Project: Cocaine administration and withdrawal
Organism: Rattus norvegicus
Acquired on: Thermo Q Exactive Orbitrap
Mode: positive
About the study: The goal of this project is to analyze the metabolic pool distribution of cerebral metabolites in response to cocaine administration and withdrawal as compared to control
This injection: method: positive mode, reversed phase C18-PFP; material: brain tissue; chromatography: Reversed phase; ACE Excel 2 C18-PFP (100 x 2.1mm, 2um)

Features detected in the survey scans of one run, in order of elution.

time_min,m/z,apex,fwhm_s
0.81,508.8,6.1e5,2
0.81,272.0,5.9e5,2
0.81,525.7,2.0e5,2
0.81,606.7,2.0e5,2
0.82,758.8,4.5e5,2
0.82,198.1,1.8e5,3
0.83,175.2,1.5e6,2
0.83,504.7,5.7e5,2
0.83,486.8,4.0e5,3
0.83,602.8,2.3e5,3
0.83,522.0,6.6e5,2
0.84,306.1,1.5e5,2
0.85,176.2,3.0e5,3
0.85,255.0,2.7e6,2
0.86,102.2,1.9e5,12
0.87,150.1,1.2e6,2
0.90,666.8,1.0e6,2
0.90,683.9,7.8e5,2
0.90,666.2,2.1e5,2
0.91,278.1,8.9e5,3
0.92,160.2,3.7e5,2
0.93,136.1,2.6e5,2
0.94,416.8,1.9e5,3
0.94,433.9,1.8e5,3
0.94,174.1,7.5e5,2
0.95,666.9,7.6e5,2
0.95,683.9,4.4e5,2
0.95,666.2,1.5e5,2
0.97,784.0,8.6e5,2
0.97,209.3,1.7e5,2
0.98,118.1,3.3e7,2
0.98,234.8,1.4e6,2
0.98,234.1,2.9e5,2
0.98,209.9,2.6e5,3
0.99,146.1,9.8e5,2
0.99,244.0,4.0e5,2
1.04,130.1,8.0e5,2
1.04,217.2,1.8e5,2
1.04,113.1,4.8e5,2
1.04,189.1,2.8e5,2
1.04,104.2,2.3e5,2
1.06,828.9,1.2e6,4
1.06,846.0,5.7e5,4
1.06,828.2,2.4e5,4
1.08,256.2,1.6e5,2
1.09,170.1,8.7e6,2
1.09,998.0,3.5e5,2
1.10,130.2,2.4e5,2
1.12,169.1,1.4e6,2
1.12,336.8,6.2e5,2
1.12,672.5,4.4e5,1
1.12,504.4,3.9e5,2
1.12,185.1,1.9e5,2
1.12,124.1,1.0e6,1
1.13,488.6,1.9e5,2
1.13,153.1,2.3e7,2
1.14,150.1,8.0e6,2
1.14,198.1,5.2e5,2
1.15,990.8,3.7e5,4
1.16,280.1,5.0e6,2
1.16,137.1,1.9e6,2
1.16,149.0,1.1e6,3
1.16,123.1,3.7e5,2
1.16,230.2,2.2e5,1
1.16,247.2,1.5e5,2
1.17,114.2,9.4e5,2
1.18,166.0,6.5e5,4
1.22,102.2,2.1e5,28
1.23,658.1,2.9e5,2
1.25,739.2,7.2e5,2
1.25,316.2,2.2e5,2
1.25,828.4,1.6e5,3
1.26,828.8,4.9e5,3
1.26,837.2,2.0e5,2
1.26,820.5,8.1e5,3
1.26,901.2,4.4e5,3
1.26,91.1,1.6e5,31
1.27,202.2,2.3e5,2
1.27,910.2,1.8e5,2
1.28,259.1,5.6e5,2
1.28,982.3,3.2e5,3
1.28,990.8,1.7e5,3
1.29,153.1,1.3e6,2
1.29,312.1,4.8e5,3
1.29,124.2,3.3e5,2
1.29,107.1,2.0e5,2
1.29,139.0,2.0e5,3
1.29,221.1,1.6e5,2
1.30,332.1,1.5e5,3
1.31,225.1,3.9e6,2
1.31,130.1,8.1e5,2
1.31,348.1,4.0e5,2
1.31,353.6,2.9e5,2
1.31,241.2,2.6e5,12
1.31,147.0,2.5e5,2
1.31,162.0,2.1e5,2
1.31,223.1,1.8e5,2
1.31,288.8,2.7e5,2
1.33,233.2,4.2e5,2
1.33,374.1,2.1e5,2
1.34,429.7,1.2e6,2
1.34,488.7,6.0e5,2
1.34,917.2,1.6e5,2
1.35,186.2,7.0e6,2
1.35,374.9,3.3e5,2
1.35,190.1,2.8e5,2
1.35,370.9,1.5e5,2
1.35,245.1,1.3e6,2
1.35,182.2,6.9e5,2
1.36,118.2,4.8e5,4
1.37,196.1,6.9e5,2
1.38,174.2,1.7e5,2
1.39,119.1,1.1e6,2
1.39,238.1,1.0e6,2
1.39,136.1,5.7e5,2
1.39,150.8,3.7e5,2
1.40,181.1,2.3e5,2
1.41,386.0,2.3e5,2
1.41,364.8,1.6e5,2
1.41,164.1,1.9e5,2
1.42,260.2,2.0e5,2
1.43,135.1,1.7e5,2
1.45,312.7,4.1e5,3
1.45,468.4,2.9e5,2
1.45,268.1,2.5e5,2
1.46,537.9,5.9e5,2
1.47,132.1,3.9e7,2
1.47,262.8,1.9e6,2
1.47,262.2,3.9e5,2
1.47,252.1,3.8e5,2
1.47,86.2,2.3e5,2
1.47,276.1,1.6e5,2
1.49,284.0,1.4e6,2
1.50,269.0,3.1e6,2
1.50,536.8,2.0e6,2
1.50,551.8,5.7e5,1
1.51,135.1,2.5e7,2
1.51,402.8,1.2e6,2
1.51,399.7,9.4e5,2
1.52,265.9,1.2e6,2
1.52,265.2,4.7e5,2
1.53,132.2,3.8e7,2
1.53,262.9,1.3e6,2
1.53,86.3,1.8e5,2
1.53,96.2,1.7e5,5
1.53,262.2,3.7e5,3
1.57,159.1,4.0e5,2
1.59,126.1,3.5e5,2
1.60,294.1,5.0e6,2
1.60,212.0,2.4e5,2
1.60,194.1,2.0e5,2
1.61,180.1,7.3e5,2
1.63,371.1,6.4e5,2
1.63,288.1,2.7e5,2
1.63,285.0,3.3e5,2
1.66,183.1,2.6e5,2
1.68,198.1,3.8e5,2
1.69,285.1,2.3e5,2
1.71,423.3,1.9e5,2
1.73,96.1,1.9e5,6
1.73,133.2,1.8e5,2
1.73,243.4,1.6e5,2
1.74,209.1,7.2e6,2
1.74,298.0,2.3e5,2
1.74,416.8,1.5e5,1
1.77,96.0,2.2e5,6
1.80,290.1,2.0e5,2
1.83,251.2,1.5e5,2
1.85,413.9,1.8e5,2
1.85,239.1,1.6e5,2
1.85,360.1,3.8e5,2
1.86,174.2,2.4e7,2
1.86,347.0,6.8e5,2
1.87,339.0,3.0e5,2
1.87,247.2,2.5e5,2
1.89,166.1,4.1e7,2
1.89,330.9,1.9e6,2
1.89,330.2,2.9e5,2
1.89,120.2,1.6e5,2
1.89,198.1,3.4e6,2
1.93,328.1,2.4e6,2
1.93,360.1,3.3e5,2
1.94,428.5,1.7e5,2
1.95,428.7,2.1e5,4
1.96,536.3,1.7e5,2
1.97,520.0,5.2e5,2
1.98,269.1,6.6e5,2
2.00,133.1,1.9e5,2
2.00,150.1,1.7e5,2
2.02,451.6,2.7e5,2
2.02,594.0,1.6e5,2
2.03,220.1,4.0e6,2
2.03,438.7,3.2e5,2
2.03,460.9,1.6e5,2
2.03,601.8,1.5e5,3
2.04,384.1,1.0e6,2
2.05,473.4,1.8e5,2
2.05,358.0,9.0e5,2
2.05,374.9,5.1e5,2
2.05,714.8,1.6e5,3
